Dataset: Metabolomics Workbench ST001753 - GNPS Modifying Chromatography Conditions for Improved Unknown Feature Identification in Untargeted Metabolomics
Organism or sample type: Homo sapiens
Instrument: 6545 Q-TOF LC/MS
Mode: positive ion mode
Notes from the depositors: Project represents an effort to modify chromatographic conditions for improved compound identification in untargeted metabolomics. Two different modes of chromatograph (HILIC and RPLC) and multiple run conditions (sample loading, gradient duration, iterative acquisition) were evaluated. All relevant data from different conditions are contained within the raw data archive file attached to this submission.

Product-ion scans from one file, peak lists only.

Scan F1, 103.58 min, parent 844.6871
46.0660 / 5%
47.0685 / 5%
57.0706 / 6%
74.0956 / 4%
414.3824 / 100%
415.3890 / 3%
429.3339 / 6%
431.3688 / 3%
514.8914 / 8%
520.4329 / 5%
577.5169 / 4%
578.4214 / 3%
593.2360 / 3%
681.6504 / 4%
709.9395 / 5%
779.6129 / 5%
784.7756 / 4%
842.2858 / 3%

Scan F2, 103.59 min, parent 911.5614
135.0025 / 4%
188.1038 / 4%
203.0499 / 3%
228.2024 / 3%
277.2135 / 3%
283.0165 / 27%
286.9890 / 4%
489.3486 / 3%
576.5027 / 5%
601.2692 / 3%
601.5160 / 4%
602.5264 / 3%
603.5236 / 5%
613.4769 / 11%
615.4916 / 8%
617.4930 / 3%
651.5321 / 6%
911.5552 / 100%

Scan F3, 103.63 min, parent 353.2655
61.0524 / 6%
70.9474 / 8%
71.0845 / 28%
72.0826 / 16%
73.0398 / 24%
81.0326 / 40%
90.0918 / 5%
90.9766 / 69%
121.0978 / 21%
123.0392 / 53%
123.0685 / 5%
138.1327 / 25%
145.9665 / 27%
157.1020 / 20%
160.1173 / 18%
239.1420 / 30%
278.7954 / 42%
353.2640 / 100%

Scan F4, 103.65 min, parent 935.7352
81.0683 / 3%
93.0704 / 2%
100.1113 / 16%
226.9475 / 4%
277.2120 / 3%
333.2040 / 2%
371.2555 / 6%
529.2098 / 2%
589.4661 / 1%
653.5608 / 4%
655.4700 / 5%
663.9717 / 1%
721.7878 / 4%
799.7913 / 1%
867.6960 / 5%
879.5993 / 2%
888.0342 / 5%
935.7347 / 100%

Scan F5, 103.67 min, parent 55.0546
53.9389 / 24%
54.9380 / 100%
54.9705 / 1%

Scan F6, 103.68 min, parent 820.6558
83.0851 / 2%
86.0952 / 4%
100.1114 / 48%
133.8936 / 2%
184.0706 / 4%
225.1835 / 2%
369.3446 / 2%
416.9576 / 1%
431.9119 / 4%
517.4440 / 3%
518.4172 / 2%
564.5459 / 2%
589.4990 / 2%
622.4886 / 1%
637.5031 / 2%
651.5413 / 1%
762.5573 / 1%
820.6473 / 100%

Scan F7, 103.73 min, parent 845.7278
149.0963 / 7%
189.1267 / 14%
226.9472 / 5%
383.1608 / 4%
414.3839 / 31%
415.3287 / 9%
415.3480 / 8%
415.3853 / 29%
415.4426 / 7%
416.3839 / 11%
429.3695 / 32%
430.3795 / 9%
543.4241 / 6%
634.7044 / 5%
692.9952 / 4%
775.4595 / 5%
810.8718 / 6%
845.7291 / 100%

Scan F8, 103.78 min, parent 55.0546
40.0305 / 100%

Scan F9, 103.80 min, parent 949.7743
74.0954 / 1%
100.1110 / 5%
201.1116 / 2%
534.1509 / 7%
579.1242 / 1%
588.4696 / 1%
625.5122 / 1%
627.5131 / 2%
642.2424 / 2%
649.2068 / 2%
782.8263 / 1%
804.5588 / 1%
834.5833 / 1%
844.6915 / 3%
854.5402 / 1%
881.5000 / 2%
918.6041 / 1%
949.7668 / 100%

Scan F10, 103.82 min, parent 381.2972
73.0400 / 20%
90.9764 / 20%
99.0518 / 7%
123.1155 / 5%
145.1003 / 2%
165.0544 / 16%
165.1030 / 1%
177.0206 / 12%
178.0114 / 18%
214.8963 / 18%
218.0744 / 2%
220.0231 / 5%
293.8260 / 10%
295.2121 / 5%
307.1915 / 3%
313.1323 / 5%
349.1917 / 17%
381.2970 / 100%

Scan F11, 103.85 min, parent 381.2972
61.0387 / 4%
64.9773 / 12%
111.0439 / 8%
115.0553 / 5%
163.0731 / 21%
213.1604 / 13%
223.0872 / 20%
254.8987 / 8%
257.8217 / 24%
290.9962 / 9%
294.2986 / 10%
305.2400 / 29%
307.1133 / 20%
312.1064 / 13%
381.3017 / 100%

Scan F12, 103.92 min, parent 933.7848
46.0657 / 16%
100.1103 / 10%
243.9356 / 5%
286.9879 / 2%
341.3003 / 5%
566.8795 / 4%
621.4753 / 2%
622.4859 / 3%
623.4791 / 3%
624.4776 / 4%
627.5311 / 3%
654.6714 / 2%
730.8105 / 3%
832.4481 / 3%
865.7114 / 2%
873.6974 / 12%
888.4477 / 2%
933.7809 / 100%
